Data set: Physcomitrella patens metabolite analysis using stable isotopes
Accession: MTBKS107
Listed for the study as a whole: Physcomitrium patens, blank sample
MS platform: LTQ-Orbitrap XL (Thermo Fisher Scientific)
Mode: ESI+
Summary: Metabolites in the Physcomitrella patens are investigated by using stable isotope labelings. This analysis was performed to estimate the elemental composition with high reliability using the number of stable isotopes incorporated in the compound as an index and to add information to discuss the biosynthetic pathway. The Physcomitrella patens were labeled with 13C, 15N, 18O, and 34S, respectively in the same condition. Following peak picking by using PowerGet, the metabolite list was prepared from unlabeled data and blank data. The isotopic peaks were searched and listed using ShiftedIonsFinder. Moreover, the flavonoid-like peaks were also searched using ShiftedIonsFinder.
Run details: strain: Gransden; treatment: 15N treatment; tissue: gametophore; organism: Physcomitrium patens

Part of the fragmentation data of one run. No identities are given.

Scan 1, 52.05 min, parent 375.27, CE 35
mz           abundance
187.19       1.00
253.16       0.63
357.30       0.61
223.16       0.55
145.07       0.48
347.24       0.46
121.15       0.42
157.05       0.38
265.22       0.37
279.31       0.37
171.18       0.31
209.12       0.30
283.20       0.30
175.14       0.29
319.29       0.28
159.20       0.27
173.27       0.26
185.20       0.25
161.20       0.25
235.23       0.24
119.04       0.24
225.20       0.23

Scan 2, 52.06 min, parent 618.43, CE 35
mz           abundance
525.38       1.00
526.32       0.79
600.46       0.66
599.39       0.57
538.34       0.41
352.25       0.29
221.13       0.23
472.30       0.16
582.40       0.13
581.34       0.13
225.14       0.11
391.34       0.08
299.24       0.08
287.23       0.07
207.15       0.06
325.22       0.06
222.18       0.05
576.32       0.05
431.36       0.05
364.38       0.05
365.32       0.05
377.13       0.05

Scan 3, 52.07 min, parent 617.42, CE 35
mz           abundance
525.33       1.00
599.38       0.46
221.14       0.13
581.40       0.11
598.50       0.06
575.28       0.05
364.20       0.04
225.13       0.04
287.19       0.04
459.35       0.04
431.27       0.04
417.26       0.03
416.26       0.03
507.29       0.03
207.32       0.03
563.45       0.03
511.43       0.02
209.14       0.02
223.26       0.02
377.37       0.02
233.22       0.02
285.24       0.02

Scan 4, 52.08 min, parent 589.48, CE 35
mz           abundance
571.44       1.00
572.50       0.29
497.48       0.27
491.40       0.14
515.45       0.11
477.46       0.10
498.42       0.09
505.37       0.07
479.44       0.06
492.47       0.05
337.35       0.05
516.56       0.05
553.37       0.04
311.31       0.04
478.56       0.04
519.35       0.04
533.47       0.04
335.30       0.03
487.48       0.03
417.40       0.03
473.30       0.03
339.23       0.03

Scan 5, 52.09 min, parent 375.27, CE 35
mz           abundance
187.19       1.00
357.21       0.74
253.17       0.59
223.22       0.59
145.18       0.58
347.27       0.56
121.09       0.45
157.08       0.40
209.19       0.36
171.15       0.34
265.27       0.34
279.18       0.33
283.27       0.33
175.18       0.32
173.11       0.32
235.30       0.31
159.06       0.31
239.15       0.30
199.20       0.30
319.18       0.29
161.21       0.29
197.21       0.29

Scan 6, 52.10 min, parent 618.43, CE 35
mz           abundance
525.41       1.00
526.46       0.88
600.39       0.85
599.39       0.64
538.42       0.52
352.29       0.31
221.23       0.20
472.25       0.17
582.34       0.14
576.40       0.12
581.47       0.12
225.14       0.12
524.81       0.09
299.16       0.09
325.27       0.09
391.27       0.09
365.35       0.08
459.39       0.07
431.36       0.06
311.18       0.06
364.32       0.06
511.40       0.05

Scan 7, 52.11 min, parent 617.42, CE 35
mz           abundance
525.40       1.00
599.49       0.42
598.82       0.20
221.21       0.14
575.44       0.11
581.40       0.10
417.25       0.07
225.13       0.06
431.36       0.05
416.28       0.04
563.38       0.04
364.32       0.04
415.20       0.04
511.28       0.04
223.25       0.03
299.26       0.03
377.35       0.03
207.18       0.03
391.41       0.03
459.39       0.03
573.17       0.03
233.24       0.03

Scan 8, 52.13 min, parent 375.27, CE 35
mz           abundance
187.14       1.00
357.33       0.62
253.14       0.57
223.14       0.54
145.05       0.50
347.27       0.41
157.10       0.41
265.13       0.39
121.14       0.37
283.21       0.36
209.14       0.30
235.23       0.30
279.31       0.29
159.23       0.28
175.21       0.27
119.12       0.25
319.24       0.24
161.16       0.24
183.09       0.24
211.24       0.23
239.30       0.23
225.25       0.23

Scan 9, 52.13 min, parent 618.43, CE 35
mz           abundance
525.43       1.00
599.42       0.80
600.48       0.66
526.40       0.60
538.42       0.45
352.29       0.30
221.26       0.25
581.41       0.15
576.35       0.14
472.24       0.13
582.39       0.12
391.35       0.10
225.16       0.10
325.27       0.09
365.34       0.07
524.75       0.06
207.28       0.06
209.21       0.05
437.36       0.05
431.34       0.05
575.38       0.05
287.20       0.05

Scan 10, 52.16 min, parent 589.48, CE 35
mz           abundance
571.40       1.00
572.48       0.29
497.46       0.25
491.47       0.12
477.41       0.10
515.45       0.09
498.50       0.08
505.40       0.07
553.51       0.04
337.33       0.04
479.48       0.04
335.34       0.04
311.20       0.03
403.34       0.03
339.48       0.03
478.64       0.03
519.43       0.03
516.50       0.03
492.47       0.03
417.36       0.03
463.32       0.03
506.33       0.03

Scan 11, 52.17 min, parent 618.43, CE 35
mz           abundance
525.34       1.00
599.39       0.80
600.35       0.66
526.39       0.61
538.34       0.46
352.26       0.30
221.17       0.25
581.46       0.19
576.49       0.16
472.29       0.11
582.44       0.11
364.18       0.09
325.05       0.09
225.17       0.09
575.34       0.08
287.36       0.08
365.36       0.08
431.36       0.07
563.31       0.06
197.21       0.06
417.28       0.06
299.22       0.05

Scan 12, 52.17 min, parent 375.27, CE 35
mz           abundance
187.17       1.00
357.43       0.90
253.26       0.73
223.31       0.54
121.05       0.53
157.16       0.53
265.16       0.50
347.34       0.46
145.16       0.46
209.18       0.43
319.14       0.42
283.32       0.37
173.10       0.36
235.29       0.33
279.31       0.32
159.13       0.31
171.09       0.31
161.20       0.30
199.14       0.29
239.22       0.28
175.10       0.27
185.17       0.26

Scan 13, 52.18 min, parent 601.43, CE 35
mz           abundance
583.47       1.00
509.46       0.46
582.85       0.40
491.35       0.26
221.22       0.24
508.81       0.19
565.43       0.18
393.35       0.12
540.45       0.06
541.40       0.06
209.14       0.05
287.30       0.05
342.96       0.04
275.26       0.04
377.31       0.04
435.42       0.04
421.29       0.04
573.46       0.04
375.28       0.04
301.26       0.04
181.07       0.04
357.26       0.04

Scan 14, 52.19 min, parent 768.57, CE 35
mz           abundance
589.52       1.00
571.57       0.22
733.28       0.12
588.92       0.10
337.30       0.09
750.28       0.09
309.34       0.05
751.00       0.03
708.94       0.03
339.13       0.03
681.35       0.03
624.70       0.03
711.86       0.03
700.35       0.02
384.16       0.02
335.46       0.02
719.27       0.02
215.36       0.02
527.22       0.02
631.07       0.02
443.52       0.01
451.30       0.01

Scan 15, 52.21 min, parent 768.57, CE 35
mz           abundance
589.44       1.00
571.43       0.28
733.13       0.10
750.69       0.10
309.24       0.07
337.23       0.06
687.37       0.05
736.28       0.03
721.96       0.03
627.51       0.03
705.14       0.03
562.24       0.02
447.41       0.02
491.22       0.02
748.86       0.02
233.25       0.02
751.63       0.02
584.69       0.01
608.48       0.01
279.41       0.01
533.65       0.01
363.05       0.01

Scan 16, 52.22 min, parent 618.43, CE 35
mz           abundance
600.42       1.00
599.46       0.82
525.48       0.68
526.36       0.63
538.36       0.54
352.38       0.34
221.15       0.21
576.47       0.17
472.45       0.14
582.47       0.13
581.40       0.12
391.33       0.11
524.80       0.11
325.25       0.11
299.24       0.11
575.47       0.09
225.21       0.08
508.45       0.07
287.26       0.07
392.37       0.06
365.34       0.06
209.18       0.06

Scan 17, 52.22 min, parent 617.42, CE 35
mz           abundance
525.40       1.00
599.40       0.92
598.67       0.35
575.29       0.23
581.29       0.16
221.13       0.15
524.65       0.13
417.31       0.12
431.37       0.09
225.30       0.07
416.27       0.06
247.22       0.05
377.38       0.05
511.35       0.05
287.29       0.05
327.33       0.05
507.54       0.04
209.30       0.04
598.01       0.04
269.20       0.04
523.40       0.04
197.20       0.04

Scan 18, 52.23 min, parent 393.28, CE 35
mz           abundance
375.35       1.00
253.19       0.64
157.17       0.40
235.27       0.34
301.17       0.28
209.13       0.26
145.06       0.25
175.17       0.24
169.24       0.23
357.37       0.22
265.28       0.22
225.07       0.21
239.23       0.20
183.18       0.20
197.22       0.17
283.18       0.16
211.14       0.16
187.10       0.16
161.11       0.16
223.30       0.16
159.22       0.15
319.26       0.14

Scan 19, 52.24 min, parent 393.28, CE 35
mz           abundance
375.29       1.00
253.10       0.64
157.21       0.40
301.18       0.38
209.16       0.30
175.15       0.29
235.27       0.28
265.26       0.24
145.10       0.22
357.26       0.21
169.17       0.21
225.23       0.20
283.28       0.18
239.15       0.18
161.26       0.18
183.24       0.17
159.18       0.17
197.20       0.16
187.10       0.16
211.17       0.16
223.18       0.15
319.18       0.15

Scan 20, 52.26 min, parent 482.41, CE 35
mz           abundance
283.20       1.00
465.19       0.78
464.53       0.22
177.05       0.01

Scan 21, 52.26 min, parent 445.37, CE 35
mz           abundance
427.30       1.00
289.32       0.94
307.36       0.71
409.36       0.37
139.03       0.27
429.03       0.25
221.08       0.19
217.22       0.19
231.21       0.17
417.43       0.17
165.17       0.16
193.05       0.16
203.09       0.15
219.29       0.15
177.21       0.13
233.23       0.12
333.18       0.11
375.00       0.11
319.13       0.10
305.34       0.09
399.32       0.09
163.23       0.09

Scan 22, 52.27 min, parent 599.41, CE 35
mz           abundance
581.34       1.00
507.30       0.56
539.36       0.40
563.31       0.23
221.23       0.21
538.35       0.18
371.25       0.18
391.33       0.16
431.36       0.15
377.25       0.14
540.30       0.14
541.45       0.11
441.36       0.11
365.40       0.09
299.28       0.08
443.35       0.08
223.29       0.07
363.35       0.07
413.33       0.07
291.33       0.07
543.44       0.07
289.32       0.06

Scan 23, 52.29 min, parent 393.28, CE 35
mz           abundance
375.21       1.00
253.12       0.68
235.21       0.39
157.23       0.38
301.17       0.36
209.07       0.31
175.08       0.26
169.26       0.23
225.16       0.23
197.03       0.23
357.40       0.22
145.10       0.21
159.09       0.21
283.19       0.20
265.26       0.20
161.12       0.19
223.29       0.19
183.24       0.19
173.15       0.18
239.18       0.16
187.20       0.16
221.27       0.15

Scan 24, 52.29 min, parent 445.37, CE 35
mz           abundance
427.26       1.00
307.31       0.82
289.29       0.82
409.33       0.44
428.97       0.26
221.20       0.20
139.13       0.20
217.16       0.16
417.41       0.15
219.19       0.13
231.12       0.13
177.18       0.12
193.11       0.12
203.11       0.11
163.14       0.11
399.53       0.11
333.37       0.10
347.11       0.10
165.18       0.10
233.25       0.10
149.16       0.08
319.09       0.08

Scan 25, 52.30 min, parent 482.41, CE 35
mz           abundance
464.99       1.00
283.16       0.96
177.15       0.02

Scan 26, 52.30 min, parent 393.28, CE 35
mz           abundance
376.34       1.00
375.31       0.54
254.20       0.40
253.23       0.31
236.27       0.30
157.16       0.28
145.07       0.23
209.19       0.20
235.18       0.19
266.27       0.19
226.24       0.18
169.06       0.18
302.26       0.16
158.19       0.15
358.27       0.15
239.23       0.15
252.21       0.14
240.30       0.14
284.17       0.14
161.21       0.14
171.25       0.13
210.18       0.13

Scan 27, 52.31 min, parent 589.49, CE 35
mz           abundance
571.42       1.00
497.45       0.28
515.54       0.12
491.48       0.12
505.49       0.09
477.49       0.08
479.44       0.07
335.35       0.04
311.35       0.04
519.46       0.04
533.48       0.04
417.34       0.03
261.32       0.03
553.63       0.03
473.41       0.03
339.29       0.03
403.39       0.03
463.47       0.02
325.40       0.02
337.29       0.02
277.38       0.02
389.20       0.02

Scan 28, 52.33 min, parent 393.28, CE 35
mz           abundance
375.30       1.00
253.15       0.64
301.18       0.44
157.13       0.38
235.16       0.35
209.24       0.31
145.12       0.27
175.15       0.26
169.17       0.21
225.16       0.20
161.18       0.20
265.23       0.20
183.16       0.19
211.20       0.18
357.31       0.17
197.24       0.17
173.23       0.17
283.15       0.16
239.31       0.16
159.14       0.16
223.21       0.15
199.17       0.14

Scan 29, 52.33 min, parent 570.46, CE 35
mz           abundance
371.18       1.00
553.10       0.35
552.43       0.06
283.21       0.02
177.10       0.02
265.15       0.02
221.16       0.01
477.63       0.01

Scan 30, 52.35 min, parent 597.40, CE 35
mz           abundance
581.36       1.00
507.29       0.63
539.23       0.45
371.17       0.32
538.43       0.27
540.29       0.24
563.38       0.23
221.21       0.23
431.32       0.21
391.35       0.14
209.07       0.13
299.31       0.10
493.27       0.09
377.30       0.09
523.23       0.09
541.39       0.08
499.42       0.08
417.36       0.07
273.12       0.07
237.34       0.07
311.29       0.07
372.29       0.07

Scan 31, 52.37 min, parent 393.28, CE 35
mz           abundance
375.33       1.00
253.20       0.62
157.15       0.52
301.14       0.51
235.15       0.46
209.14       0.39
175.09       0.32
145.13       0.30
183.20       0.29
357.24       0.28
169.17       0.26
211.09       0.25
374.72       0.25
265.21       0.24
283.20       0.23
225.33       0.23
173.22       0.23
159.19       0.22
239.12       0.22
197.06       0.22
161.05       0.22
223.15       0.21

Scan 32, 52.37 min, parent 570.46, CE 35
mz           abundance
371.22       1.00
553.16       0.39
552.48       0.08
176.98       0.02
327.25       0.02
221.11       0.02
265.20       0.02
283.11       0.02
353.24       0.01

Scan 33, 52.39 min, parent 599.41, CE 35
mz           abundance
507.29       1.00
581.47       0.87
539.40       0.57
371.17       0.43
221.15       0.40
538.60       0.38
563.49       0.34
580.82       0.31
540.33       0.28
431.44       0.26
391.38       0.19
523.38       0.13
377.22       0.12
299.24       0.12
209.06       0.12
543.48       0.11
275.32       0.10
441.33       0.10
542.51       0.10
401.46       0.09
287.30       0.09
365.32       0.08

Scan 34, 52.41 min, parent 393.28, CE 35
mz           abundance
375.33       1.00
253.18       0.64
157.11       0.40
301.18       0.39
235.15       0.33
209.21       0.30
175.23       0.27
187.05       0.23
169.12       0.23
145.08       0.23
265.22       0.22
357.37       0.20
283.19       0.19
223.25       0.19
225.23       0.19
161.09       0.18
159.22       0.18
183.14       0.18
239.25       0.17
271.30       0.17
197.25       0.17
211.28       0.15

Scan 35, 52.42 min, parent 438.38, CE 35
mz           abundance
420.95       1.00
239.17       0.34

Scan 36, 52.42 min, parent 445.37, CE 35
mz           abundance
427.33       1.00
307.29       0.80
289.35       0.80
409.40       0.48
428.99       0.35
139.06       0.25
217.22       0.24
221.12       0.24
219.15       0.21
177.16       0.20
417.45       0.17
193.20       0.17
231.21       0.16
389.30       0.13
203.22       0.12
399.53       0.12
333.24       0.11
233.17       0.11
375.29       0.11
163.13       0.10
235.19       0.10
165.21       0.10

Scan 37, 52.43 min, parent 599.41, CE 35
mz           abundance
581.33       1.00
507.32       0.68
539.32       0.59
371.17       0.27
563.35       0.26
221.22       0.24
540.30       0.22
538.39       0.17
431.34       0.14
391.31       0.13
525.45       0.12
365.35       0.10
543.48       0.09
299.25       0.08
247.16       0.08
233.32       0.08
237.22       0.08
542.60       0.08
479.28       0.08
209.13       0.08
287.18       0.07
524.51       0.07

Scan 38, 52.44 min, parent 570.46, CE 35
mz           abundance
371.20       1.00
553.21       0.45
552.38       0.07
478.45       0.02
265.02       0.02
353.15       0.02
221.14       0.02
176.99       0.02
327.30       0.02
283.34       0.02
477.46       0.01

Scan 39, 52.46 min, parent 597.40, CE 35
mz           abundance
581.41       1.00
539.28       0.92
507.56       0.51
540.33       0.40
221.22       0.34
538.51       0.27
563.43       0.23
506.94       0.22
371.24       0.19
580.61       0.16
431.38       0.14
543.50       0.14
391.34       0.12
542.71       0.11
299.28       0.10
419.43       0.09
493.37       0.08
377.31       0.08
541.45       0.08
209.25       0.08
497.45       0.08
571.47       0.08

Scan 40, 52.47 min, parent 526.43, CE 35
mz           abundance
327.18       1.00
509.09       0.65
239.17       0.01
177.09       0.01

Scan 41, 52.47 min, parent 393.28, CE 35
mz           abundance
375.22       1.00
253.16       0.53
235.19       0.27
157.16       0.26
175.16       0.25
209.31       0.24
301.18       0.23
265.11       0.20
169.06       0.18
211.24       0.17
357.24       0.17
161.21       0.17
271.20       0.17
225.16       0.16
197.26       0.15
223.23       0.14
187.12       0.14
283.15       0.13
145.25       0.13
239.17       0.13
159.26       0.12
183.22       0.11

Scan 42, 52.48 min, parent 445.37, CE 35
mz           abundance
307.34       1.00
289.25       0.91
427.35       0.85
429.04       0.49
409.26       0.35
139.09       0.27
221.15       0.22
193.10       0.21
217.20       0.19
177.12       0.19
417.51       0.18
233.24       0.17
203.16       0.16
165.10       0.14
399.35       0.13
319.34       0.13
219.15       0.12
231.09       0.09
163.21       0.09
333.28       0.08
205.24       0.08
291.17       0.07

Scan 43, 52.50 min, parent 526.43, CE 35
mz           abundance
327.20       1.00
509.04       0.66
328.18       0.12
510.15       0.12
508.28       0.05
507.35       0.03
221.23       0.01
177.17       0.01
239.17       0.01

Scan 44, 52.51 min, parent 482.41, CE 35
mz           abundance
465.05       1.00
283.23       0.86
464.32       0.10

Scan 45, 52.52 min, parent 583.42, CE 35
mz           abundance
565.39       1.00
491.45       0.54
221.20       0.15
375.35       0.12
547.49       0.11
564.63       0.10
361.28       0.09
223.37       0.08
235.24       0.07
377.35       0.06
207.14       0.06
209.27       0.06
477.32       0.06
525.37       0.05
357.22       0.05
309.35       0.05
263.25       0.05
349.43       0.04
463.54       0.04
429.52       0.04
301.41       0.04
227.01       0.04

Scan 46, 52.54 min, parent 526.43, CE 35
mz           abundance
327.16       1.00
509.05       0.68
328.33       0.12
510.13       0.10
507.46       0.03
239.19       0.02
177.10       0.02
283.24       0.01

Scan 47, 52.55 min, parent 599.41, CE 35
mz           abundance
539.35       1.00
581.36       0.76
507.40       0.48
540.39       0.32
221.17       0.20
563.44       0.16
538.50       0.15
571.34       0.14
291.31       0.13
391.30       0.10
543.36       0.09
377.32       0.09
371.22       0.07
365.29       0.07
299.28       0.06
441.22       0.06
209.15       0.06
327.26       0.06
525.49       0.06
489.42       0.05
431.46       0.05
542.40       0.04

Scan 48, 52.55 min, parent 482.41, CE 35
mz           abundance
465.02       1.00
283.19       0.74
177.28       0.01

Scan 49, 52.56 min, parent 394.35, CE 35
mz           abundance
376.91       1.00
195.16       0.04

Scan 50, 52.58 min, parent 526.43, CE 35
mz           abundance
327.17       1.00
509.05       0.63
510.19       0.12
328.20       0.11
507.31       0.02
177.16       0.02
221.13       0.02
239.13       0.01
309.11       0.01

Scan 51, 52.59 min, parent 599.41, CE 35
mz           abundance
539.31       1.00
581.48       0.55
507.30       0.54
540.37       0.40
221.17       0.18
563.32       0.17
391.33       0.13
571.33       0.12
538.26       0.10
291.34       0.09
431.45       0.08
441.32       0.08
365.39       0.07
580.78       0.07
385.12       0.06
543.45       0.06
525.54       0.06
377.25       0.06
299.14       0.06
553.32       0.06
572.45       0.06
425.32       0.05

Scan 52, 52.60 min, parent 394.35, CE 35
mz           abundance
376.96       1.00
376.28       0.12
195.15       0.04

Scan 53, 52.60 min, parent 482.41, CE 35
mz           abundance
465.10       1.00
283.17       0.70
464.44       0.15

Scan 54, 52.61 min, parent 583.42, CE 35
mz           abundance
565.26       1.00
491.32       0.48
547.53       0.18
221.21       0.16
375.44       0.09
425.39       0.07
509.37       0.06
357.32       0.06
209.29       0.06
233.35       0.06
363.31       0.06
343.36       0.05
319.27       0.05
351.40       0.05
207.11       0.04
527.40       0.04
403.36       0.04
353.28       0.04
473.51       0.04
349.33       0.04
489.95       0.04
237.25       0.04

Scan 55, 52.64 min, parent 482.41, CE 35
mz           abundance
465.02       1.00
283.14       0.59
177.14       0.01

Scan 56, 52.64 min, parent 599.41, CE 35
mz           abundance
539.32       1.00
581.31       0.77
507.35       0.67
221.14       0.32
540.30       0.29
563.42       0.20
538.32       0.16
385.15       0.15
377.30       0.12
291.22       0.12
571.29       0.10
431.43       0.10
313.39       0.09
209.26       0.08
391.38       0.08
299.21       0.08
365.39       0.08
441.56       0.07
479.33       0.07
419.27       0.06
525.49       0.06
541.40       0.06

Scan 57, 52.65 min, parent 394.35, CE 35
mz           abundance
376.92       1.00
195.17       0.04

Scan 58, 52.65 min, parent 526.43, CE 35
mz           abundance
327.20       1.00
509.02       0.78
220.97       0.01
476.97       0.01
283.12       0.01
308.96       0.01
239.24       0.01
494.77       0.01
177.03       0.01

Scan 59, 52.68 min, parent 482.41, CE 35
mz           abundance
465.15       1.00
283.27       0.72
464.52       0.19
177.13       0.01

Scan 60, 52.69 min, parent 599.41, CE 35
mz           abundance
581.32       1.00
507.26       0.83
539.26       0.77
540.38       0.32
221.06       0.32
563.49       0.21
391.28       0.19
538.33       0.17
431.18       0.13
385.31       0.12
571.41       0.10
313.28       0.10
299.22       0.09
377.10       0.09
425.36       0.08
543.32       0.08
525.59       0.08
291.25       0.07
441.11       0.07
401.27       0.07
363.32       0.06
541.37       0.06

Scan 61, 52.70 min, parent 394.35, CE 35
mz           abundance
377.00       1.00
376.33       0.13
195.15       0.04
150.16       0.01

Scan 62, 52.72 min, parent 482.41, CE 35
mz           abundance
465.01       1.00
283.17       0.58
177.09       0.01

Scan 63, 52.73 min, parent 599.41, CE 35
mz           abundance
581.33       1.00
507.33       0.88
539.29       0.60
221.24       0.35
540.28       0.20
563.44       0.15
538.27       0.15
385.17       0.13
391.38       0.12
431.46       0.12
377.35       0.11
441.33       0.11
541.29       0.11
543.41       0.10
299.01       0.09
525.40       0.08
263.07       0.07
419.22       0.07
375.20       0.07
425.33       0.07
287.23       0.07
273.06       0.06
